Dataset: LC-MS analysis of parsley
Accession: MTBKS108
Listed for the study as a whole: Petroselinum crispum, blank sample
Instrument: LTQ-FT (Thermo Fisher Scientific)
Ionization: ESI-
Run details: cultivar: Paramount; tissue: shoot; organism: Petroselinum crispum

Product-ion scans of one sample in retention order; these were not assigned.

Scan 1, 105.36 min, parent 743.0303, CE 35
Ion m/z	RA
659.1017	100
696.7488	2

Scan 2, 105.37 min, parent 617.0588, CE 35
Ion m/z	RA
269.0644	100
485.0776	90
532.7038	29
395.0554	20
497.0916	19
598.9556	18
425.1338	16
347.0743	14
383.1091	11
572.6899	10
455.0081	10
587.0046	9
467.0331	8
585.1021	8
570.7067	7
397.0494	6
530.9068	5
409.1704	5
487.1443	4
340.9879	4
514.9662	4
573.5706	4
575.1996	3
558.8897	3
568.8802	3
607.6245	3
470.3521	3
436.9548	3

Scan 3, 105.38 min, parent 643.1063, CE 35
Ion m/z	RA
546.2952	100
602.1785	30
545.4531	16
600.9114	8
559.7132	4
617.4145	3
597.8836	3
269.1154	3
599.6232	2
616.7099	2

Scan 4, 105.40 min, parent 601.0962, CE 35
Ion m/z	RA
269.0452	100
306.9834	20
431.1116	14
516.5877	6
469.0507	6
556.6516	4
557.7293	4
582.7706	3
570.7067	3
554.6891	3
349.1653	2
527.3184	2
591.3561	2

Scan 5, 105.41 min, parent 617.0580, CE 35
Ion m/z	RA
269.0424	100
485.1003	82
347.1236	30
532.6467	26
425.0438	21
395.1570	20
497.1324	16
599.0673	15
467.0005	12
572.5984	11
383.1232	10
585.1074	10
573.4196	9
341.0679	7
455.0419	6
558.7288	6
324.9503	6
470.1895	6
570.7503	5
557.0279	5
409.0068	5
586.5918	5
487.1180	5
587.3434	4
594.4267	4
568.1378	4
367.0407	4
468.8142	4

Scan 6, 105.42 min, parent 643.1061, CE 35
Ion m/z	RA
546.1806	100
602.0724	32
545.3246	12
600.9123	6
559.7526	5
625.6720	4
616.9445	4
597.7575	4
599.0344	3
599.7176	3
308.2154	2
569.7242	2

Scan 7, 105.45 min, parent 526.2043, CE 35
Ion m/z	RA
481.7573	100
507.8115	82
479.5539	67
482.8214	65
441.7563	63
435.8237	45
499.0121	36
468.1331	33
480.8165	32
451.9620	23
517.3611	23
442.7708	22
436.7845	20
404.7336	20
499.7062	19
484.3814	19
502.4714	17
452.8981	17
495.9890	17
439.8170	16
509.0878	15
500.5356	15
380.9798	14
464.8485	14
394.9100	13
461.8309	12
396.8281	12
428.8207	12

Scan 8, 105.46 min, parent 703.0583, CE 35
Ion m/z	RA
618.1545	100
617.1365	40
635.7996	19
660.0678	19
658.0610	18
659.3862	16
619.6569	14
638.1884	7
683.0165	6
660.7800	6
685.6716	4
634.7533	4
680.6491	4
636.5452	3
598.0693	3
665.0117	3
647.7739	3
690.0063	3
694.7610	3
629.7914	2
586.8152	2
609.6353	2
628.7796	2
677.0425	2

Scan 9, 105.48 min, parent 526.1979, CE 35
Ion m/z	RA
481.6794	100
441.7634	66
507.8009	56
435.7271	49
497.1640	40
496.0472	36
482.9765	36
500.0033	32
498.9391	31
439.9308	31
452.9723	29
464.9227	28
508.8635	26
476.5409	26
437.7601	25
468.8406	23
516.8884	23
463.9585	23
483.8482	21
498.0507	20
451.9732	19
443.9515	19
466.5068	19
453.6511	18
249.9290	15
467.8506	14
479.4952	13
461.0527	12

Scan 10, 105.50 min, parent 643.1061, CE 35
Ion m/z	RA
546.2082	100
602.2708	33
545.4815	19
601.6325	8
617.0095	7
625.7219	6
559.7487	6
599.7936	5
600.7433	5
613.5325	3
626.6039	3
615.9944	3
597.8282	3
531.9724	2
584.2126	2
634.5211	2

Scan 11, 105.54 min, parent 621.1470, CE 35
Ion m/z	RA
285.0136	100
489.1270	45
579.0049	39
561.0386	22
536.8492	13
490.2578	13
593.3307	9
471.3366	8
576.9431	8
577.6930	7
602.8188	6
327.0957	6
562.6631	5
574.7767	5
535.8728	4
594.3798	4
598.6349	4
561.6441	3
357.0547	3
448.0680	3
533.7773	3
446.9274	2
459.1307	2
564.8179	2
493.4504	2
398.9924	2
603.9168	2

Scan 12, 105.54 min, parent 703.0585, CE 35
Ion m/z	RA
618.0042	100
659.7276	37
677.7415	27
676.7603	20
632.6754	17
660.5147	17
682.1042	16
519.7267	15
600.4209	15
602.8545	14
631.5433	14
620.7097	14
636.1287	13
615.7951	12
663.8687	12
667.8643	12
694.5226	11
633.5827	11
651.7191	10
645.8394	10
588.3052	9
665.8441	9
648.5854	9
685.8395	8
639.6108	8
619.6186	8
593.3068	7
649.3162	6

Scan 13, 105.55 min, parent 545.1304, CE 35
Ion m/z	RA
269.0666	100
526.7270	66
484.5820	61
380.1542	41
500.8607	40
529.7634	31
489.2938	30
456.5505	26
472.6962	21
480.9714	20
535.8261	20
405.0846	19
501.8144	18
457.5071	17
431.3344	17
461.7909	16
527.6885	15
413.3215	13
420.9247	13
383.1108	12
347.9715	11
301.0691	10
486.9534	10
459.0688	10
470.5764	9
392.0128	9
509.2153	8
463.9360	8
